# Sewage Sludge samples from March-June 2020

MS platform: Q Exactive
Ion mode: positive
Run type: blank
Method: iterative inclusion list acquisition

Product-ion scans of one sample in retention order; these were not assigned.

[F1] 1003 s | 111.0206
55.0551 6
58.9672 4
63.9953 4
78.9951 32
83.0500 6
88.0047 40
97.0100 100
106.0152 23
111.0209 51

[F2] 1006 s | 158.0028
97.0082 30
106.9922 13
125.0026 100

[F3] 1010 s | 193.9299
57.9194 12
58.0660 27
133.9260 23
135.0440 100
149.0598 36
167.9683 30
170.9738 13
188.9242 73
193.9304 27

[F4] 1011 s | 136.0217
55.0060 6
91.0548 16
125.9323 8
136.0215 100

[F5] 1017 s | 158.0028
65.9253 3
78.9980 5
90.9650 3
97.0080 38
106.9923 13
125.0026 100

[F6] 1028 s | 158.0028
97.0081 27
106.9925 15
125.0026 100

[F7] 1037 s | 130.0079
50.9573 4
57.0707 5
78.9978 7
84.0450 11
87.0045 14
96.0105 6
97.0081 100
108.0788 5
120.0238 25

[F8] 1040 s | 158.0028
97.0080 32
106.9922 14
125.0026 100

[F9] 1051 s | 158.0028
88.0272 3
97.0080 41
106.9921 11
125.0026 100

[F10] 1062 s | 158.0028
78.9974 4
97.0080 37
99.9524 3
106.9924 17
125.0026 100

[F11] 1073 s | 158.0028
97.0081 33
106.9921 14
125.0025 100

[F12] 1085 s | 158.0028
78.9976 3
97.0080 25
106.9923 12
125.0025 100

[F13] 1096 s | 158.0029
79.9849 3
92.0137 3
97.0080 31
106.9921 15
125.0026 100
158.0033 3

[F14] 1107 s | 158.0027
97.0081 29
106.9923 16
125.0026 100

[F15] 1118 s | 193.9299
58.0660 30
69.0694 11
82.9132 12
135.0440 100
149.0597 38
167.9676 30
188.9244 67
193.9295 25

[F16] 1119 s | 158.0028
97.0080 33
106.9921 18
125.0026 100

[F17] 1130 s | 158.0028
97.0081 28
106.9925 12
125.0026 100

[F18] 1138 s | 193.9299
58.0660 24
133.9260 14
135.0441 100
149.0596 24
167.0710 13
167.9681 33
170.9731 16
188.9100 14
188.9238 60
193.9302 17

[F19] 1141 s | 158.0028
97.0081 37
106.9923 15
125.0026 100

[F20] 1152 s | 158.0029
97.0080 27
106.9924 19
125.0026 100

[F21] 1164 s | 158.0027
97.0080 32
106.9924 9
125.0025 100

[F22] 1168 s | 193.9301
58.0661 11
131.9742 10
133.9267 16
135.0439 100
149.0596 34
149.9577 13
167.9686 35
188.9247 70

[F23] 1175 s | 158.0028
97.0080 27
106.9923 17
125.0026 100

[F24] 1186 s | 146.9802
54.2487 4
64.9280 15
70.8479 5
123.9644 100
124.5499 5
136.5625 5

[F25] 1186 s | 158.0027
92.0127 4
97.0081 34
106.9924 13
125.0025 100

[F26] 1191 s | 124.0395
54.0346 6
55.9352 15
83.0609 23
90.9483 9
96.0448 7
124.0395 100

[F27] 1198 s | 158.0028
97.0079 33
106.9925 17
123.8914 3
125.0026 100

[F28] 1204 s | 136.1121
91.0547 11
136.1118 100

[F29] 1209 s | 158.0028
92.0106 3
97.0081 35
106.9922 15
125.0026 100

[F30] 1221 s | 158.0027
97.0081 36
106.9923 13
125.0026 100
127.9559 3

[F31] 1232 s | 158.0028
58.0658 3
78.9980 4
82.0591 3
89.9766 3
97.0080 35
106.9923 16
125.0026 100

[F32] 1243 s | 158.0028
97.0081 31
106.9923 12
125.0026 100

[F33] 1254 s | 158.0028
97.0081 31
106.9922 16
125.0026 100

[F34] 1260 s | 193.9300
58.0661 16
92.0119 11
133.8536 9
135.0442 100
142.8141 9
149.0600 36
167.9686 28
188.9244 59
193.9303 22

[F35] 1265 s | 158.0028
60.0398 3
92.0141 4
93.9602 3
97.0080 41
106.9924 16
125.0026 100

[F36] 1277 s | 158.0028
97.0080 34
99.8716 3
106.9924 16
108.1292 4
123.9572 3
125.0026 100

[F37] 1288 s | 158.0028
97.0081 39
97.8650 4
97.9267 4
106.9922 14
125.0026 100
143.0128 5
158.0026 4

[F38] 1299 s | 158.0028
74.0513 3
78.9978 4
80.0218 4
97.0079 45
106.9923 16
125.0027 100
152.9982 4

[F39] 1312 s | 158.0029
51.0343 3
72.1061 3
97.0081 35
106.9925 13
118.8832 3
120.0937 4
125.0026 100

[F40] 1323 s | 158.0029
97.0079 39
106.9925 17
125.0026 100

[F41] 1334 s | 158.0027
54.0154 3
88.0760 4
97.0081 41
98.0683 4
106.9921 17
125.0025 100
130.0556 4

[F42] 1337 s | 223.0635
52.1433 10
57.0968 10
62.3548 9
75.7453 15
142.8224 13
167.4090 11
170.5352 15
178.3401 14
223.0630 100

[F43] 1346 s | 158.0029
97.0079 27
106.9923 13
125.0026 100
136.1050 3

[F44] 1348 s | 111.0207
55.0551 16
69.0708 15
78.9951 44
88.0047 43
97.0100 100
106.0044 7
106.0153 17
111.0207 56

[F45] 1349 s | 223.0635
63.9129 24
70.7309 23
75.7442 32
81.6776 26
96.4583 32
161.5714 28
170.3998 35
170.4701 28
185.1040 30
223.0635 100

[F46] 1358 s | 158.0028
72.9477 3
83.1150 5
97.0081 29
106.9925 17
125.0025 100

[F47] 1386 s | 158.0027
57.0708 28
97.0079 12
102.0917 100
106.9923 4
116.1070 4
125.0026 41

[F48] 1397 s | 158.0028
57.0708 27
97.0080 28
102.0917 100
106.9920 16
114.8820 4
125.0025 96
146.9921 4

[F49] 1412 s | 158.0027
57.0708 23
57.9004 4
97.0081 32
102.0917 72
102.9187 4
106.9920 14
125.0026 100

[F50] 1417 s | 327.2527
57.0708 100
67.0551 9
109.1020 11
127.1117 40
150.0582 6
327.2518 70

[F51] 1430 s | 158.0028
53.9291 4
56.0783 3
57.0707 14
95.0856 4
97.0081 34
102.0917 53
106.9923 20
125.0026 100

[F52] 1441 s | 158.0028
51.0606 3
55.0122 5
57.0707 13
70.9653 4
93.9318 4
97.0080 34
102.0917 44
106.9922 18
111.0585 5
125.0027 100

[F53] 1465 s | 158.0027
57.0707 14
62.9470 3
66.0414 4
97.0081 29
102.0919 31
106.9925 17
120.0923 4
125.0026 100

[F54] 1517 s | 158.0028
57.0708 12
60.0604 4
61.9582 4
78.9979 5
97.0080 32
102.0916 28
106.9920 13
125.0026 100

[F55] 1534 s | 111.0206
55.0551 10
78.9951 45
88.0048 42
93.9560 6
97.0100 100
101.0902 6
106.0045 9
106.0151 15
111.0208 57

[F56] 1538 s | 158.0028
57.0707 6
97.0081 31
102.0915 24
106.9922 18
120.9137 5
125.0026 100

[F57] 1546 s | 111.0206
69.0705 5
69.9346 4
78.9950 25
78.9993 8
83.0498 5
87.0043 4
88.0048 43
97.0099 100
106.0152 24
111.0209 33

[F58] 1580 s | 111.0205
67.9335 4
78.9951 37
88.0048 46
97.0100 100
106.0151 23
111.0208 53

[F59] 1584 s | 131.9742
62.9299 59
86.0969 23
90.9038 100
97.0096 18
99.0037 30
100.0250 19
108.9140 17
121.9663 55
122.0193 57
126.9245 19

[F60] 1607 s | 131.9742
62.9299 37
86.0969 28
90.9038 100
98.0079 9
99.0039 12
100.0247 23
108.9141 19
121.9665 32
122.0194 37
126.9246 27
